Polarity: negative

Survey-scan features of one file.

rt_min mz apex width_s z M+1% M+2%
68.99 608.321 2.4e3 44 - - -
68.99 499.233 1.8e3 26 1 31 -
68.99 673.198 1.4e3 19 1 42 62
68.99 780.357 1.3e3 22 - - -
68.99 863.499 1.1e3 23 - - -
69.08 265.148 8.4e3 14 1 12 -
69.08 797.451 1.6e3 48 1 47 -
69.13 480.311 2.1e3 51 - - -
69.24 222.957 1.7e3 259 - - -
69.24 407.267 1.4e3 438 - - -
69.24 519.339 1.3e3 506 - - -
69.34 533.390 2.8e3 892 - - -
69.34 664.424 2.1e3 54 - - -
69.34 463.276 1.8e3 399 - - -
69.39 477.328 1.4e3 409 1 24 -
69.45 562.318 3.9e3 25 1 32 -
69.55 461.257 1.0e3 23 - - -
69.61 660.429 1.5e4 33 1 34 7
69.66 220.960 9.0e3 94 - - -
69.66 728.417 1.7e3 33 1 27 -
69.66 770.501 1.3e3 177 - - -
69.95 275.169 1.5e3 21 - - -
69.95 973.583 1.1e3 60 - - -
70.18 858.529 2.7e3 249 - - -
70.40 857.525 5.7e3 267 - - -
70.45 534.393 1.0e3 493 - - -
70.67 571.293 3.3e3 24 1 26 -
70.73 695.355 3.2e3 17 - - -
70.73 275.169 2.4e3 17 - - -
70.89 321.211 1.9e3 20 - - -
71.01 605.409 6.9e3 56 1 35 8
71.18 676.423 5.3e3 29 1 39 -
71.18 530.969 3.8e3 22 - - -
71.18 594.966 1.6e3 16 - - -
71.23 1061.656 1.3e3 105 - - -
71.28 932.514 5.7e3 109 1 57 64
71.28 748.518 3.8e3 105 - - -
71.28 379.275 1.8e3 99 2 39 -
71.28 956.470 1.2e3 166 - - -
71.28 779.375 1.2e3 59 - - -
71.55 452.280 8.7e3 19 1 21 -
71.61 549.322 2.0e3 59 1 33 -
71.61 520.268 1.1e3 19 - - -
71.66 805.491 1.1e3 238 - - -
71.66 1019.624 1.0e3 101 1 49 -
71.72 961.618 1.5e4 225 1 49 -
71.72 835.531 4.2e3 275 - - -
71.72 863.499 3.0e3 79 - - -
71.72 993.607 2.4e3 48 1 53 16
71.72 1029.607 2.2e3 161 1 70 27
71.72 902.516 1.9e3 256 - - -
71.72 749.522 1.5e3 112 - - -
71.72 416.764 1.5e3 220 2 36 -
71.72 637.436 1.5e3 109 1 47 -
71.72 1135.587 1.1e3 180 1 61 -
71.88 275.169 2.6e3 17 - - -
71.88 864.504 1.4e3 95 - - -
71.93 834.527 1.5e4 286 - - -
71.93 311.169 1.5e3 20 - - -
71.93 692.418 1.4e3 19 1 32 -
72.10 737.501 7.7e3 238 - - -
72.10 963.625 2.7e3 194 - - -
72.10 804.487 2.2e3 211 - - -
72.26 915.612 1.3e3 200 - - -
72.49 901.513 3.3e3 269 - - -
72.60 663.363 4.8e3 13 1 26 -
72.60 883.335 4.7e3 17 1 38 65
72.60 777.357 4.6e3 13 1 31 -
72.60 579.305 2.9e3 13 - - -
72.60 699.340 2.2e3 13 - - -
72.60 354.685 1.4e3 13 - - -
72.71 847.507 1.7e3 69 1 57 -
72.83 674.408 1.3e3 21 1 43 -
72.83 839.505 1.1e3 109 - - -
72.94 309.175 2.3e3 14 - - -
73.18 162.954 2.1e3 115 - - -
73.82 792.449 1.4e3 31 1 53 18
73.88 770.466 1.1e4 31 1 42 13
73.93 580.966 1.5e3 21 - - -
73.99 737.364 3.9e3 17 1 41 12
74.17 1010.621 1.5e3 77 - - -
74.22 781.478 1.5e3 45 1 29 -
74.34 1009.618 2.7e3 73 - - -
74.46 353.201 1.0e3 18 - - -
74.57 977.612 1.1e3 42 1 68 -
74.98 770.499 9.9e2 213 - - -
75.27 564.333 2.8e3 59 - - -
75.45 658.412 5.3e3 49 - - -
75.45 874.488 1.1e3 182 - - -
75.51 162.954 1.4e3 42 - - -
75.62 925.346 4.4e3 14 1 53 80
75.62 819.368 3.2e3 14 1 41 -
75.62 741.351 2.7e3 14 1 37 -
75.62 375.691 1.7e3 14 - - -
75.62 1054.488 1.2e3 14 - - -
75.80 1068.812 1.3e3 178 - - -
75.80 980.467 1.0e3 182 - - -
75.86 897.540 1.3e3 81 - - -
75.92 806.500 3.9e3 192 1 50 -
75.97 369.257 1.5e3 182 2 44 -
